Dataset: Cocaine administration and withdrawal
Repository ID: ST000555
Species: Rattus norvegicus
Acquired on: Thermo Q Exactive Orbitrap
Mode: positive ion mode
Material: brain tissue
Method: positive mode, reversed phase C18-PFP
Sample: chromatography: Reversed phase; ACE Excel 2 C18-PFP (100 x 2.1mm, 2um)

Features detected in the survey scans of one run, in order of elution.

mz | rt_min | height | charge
652.5 | 4.64 | 4.4e4 | -
519.2 | 4.64 | 4.0e4 | -
522.1 | 4.64 | 3.1e4 | -
661.2 | 4.65 | 9.3e4 | -
538.0 | 4.65 | 5.7e4 | -
529.1 | 4.65 | 5.2e4 | -
222.3 | 4.65 | 4.5e4 | -
656.9 | 4.65 | 3.6e4 | -
541.4 | 4.65 | 1.4e5 | -
542.4 | 4.65 | 8.5e4 | -
672.2 | 4.65 | 8.1e4 | 1
663.5 | 4.65 | 5.4e4 | -
394.3 | 4.65 | 3.8e4 | -
667.8 | 4.65 | 3.6e4 | -
539.5 | 4.65 | 3.5e4 | -
551.2 | 4.66 | 1.0e5 | -
683.1 | 4.66 | 9.8e4 | -
538.8 | 4.66 | 3.8e4 | -
528.0 | 4.66 | 3.8e4 | -
555.4 | 4.67 | 6.7e4 | -
694.2 | 4.67 | 6.5e4 | 1
547.0 | 4.67 | 5.1e4 | -
557.2 | 4.67 | 3.3e4 | -
552.1 | 4.68 | 6.9e4 | 1
564.6 | 4.68 | 5.5e4 | -
560.8 | 4.68 | 5.4e4 | 1
554.1 | 4.68 | 3.5e4 | -
689.8 | 4.68 | 3.2e4 | -
705.2 | 4.68 | 1.0e5 | 1
554.4 | 4.68 | 5.1e4 | -
716.2 | 4.69 | 8.3e4 | -
575.1 | 4.69 | 6.2e4 | -
566.3 | 4.69 | 5.1e4 | -
574.1 | 4.69 | 3.7e4 | -
322.1 | 4.69 | 3.6e4 | -
578.5 | 4.70 | 8.8e4 | -
582.0 | 4.70 | 8.1e4 | -
727.3 | 4.70 | 7.2e4 | 1
571.6 | 4.70 | 6.9e4 | -
175.0 | 4.70 | 5.3e4 | -
491.7 | 4.70 | 4.9e4 | 1
483.6 | 4.70 | 4.8e4 | 1
722.9 | 4.70 | 3.8e4 | -
328.4 | 4.70 | 3.1e4 | -
205.0 | 4.70 | 8.9e4 | -
738.2 | 4.70 | 8.7e4 | -
587.4 | 4.70 | 7.2e4 | -
499.0 | 4.70 | 6.8e4 | -
588.3 | 4.70 | 5.8e4 | -
583.8 | 4.70 | 5.2e4 | -
582.9 | 4.70 | 5.1e4 | -
739.5 | 4.70 | 4.5e4 | -
484.2 | 4.70 | 4.3e4 | -
581.2 | 4.70 | 3.9e4 | -
307.2 | 4.70 | 3.4e4 | -
599.6 | 4.71 | 1.3e5 | 1
596.1 | 4.71 | 9.0e4 | -
749.3 | 4.71 | 8.1e4 | -
590.6 | 4.71 | 7.1e4 | -
584.0 | 4.71 | 7.0e4 | -
505.4 | 4.71 | 6.8e4 | -
498.2 | 4.71 | 6.8e4 | -
580.5 | 4.71 | 6.3e4 | -
589.2 | 4.71 | 6.0e4 | -
591.4 | 4.71 | 4.8e4 | -
733.9 | 4.71 | 4.3e4 | -
500.3 | 4.71 | 3.7e4 | -
740.6 | 4.71 | 3.5e4 | -
490.9 | 4.71 | 3.4e4 | -
598.0 | 4.72 | 1.1e5 | -
605.0 | 4.72 | 1.0e5 | 1
608.3 | 4.72 | 8.8e4 | 1
513.6 | 4.72 | 6.3e4 | -
506.1 | 4.72 | 5.7e4 | -
507.2 | 4.72 | 3.5e4 | -
744.9 | 4.72 | 3.5e4 | -
613.7 | 4.72 | 1.4e5 | 1
621.5 | 4.72 | 1.2e5 | -
513.0 | 4.72 | 9.0e4 | -
760.2 | 4.72 | 7.4e4 | 1
610.1 | 4.72 | 6.7e4 | -
607.1 | 4.72 | 6.7e4 | -
617.1 | 4.72 | 6.5e4 | -
514.5 | 4.72 | 6.0e4 | -
611.2 | 4.72 | 5.2e4 | -
502.9 | 4.72 | 5.0e4 | -
771.2 | 4.72 | 4.9e4 | -
510.7 | 4.72 | 4.4e4 | -
506.7 | 4.72 | 4.0e4 | -
495.8 | 4.72 | 3.8e4 | -
504.0 | 4.72 | 3.4e4 | -
521.0 | 4.73 | 1.2e5 | 1
622.6 | 4.73 | 9.7e4 | 1
517.5 | 4.73 | 9.6e4 | 1
520.1 | 4.73 | 9.6e4 | -
616.7 | 4.73 | 6.6e4 | -
261.2 | 4.73 | 5.2e4 | -
516.2 | 4.73 | 5.1e4 | -
270.2 | 4.73 | 4.9e4 | -
615.7 | 4.73 | 4.8e4 | -
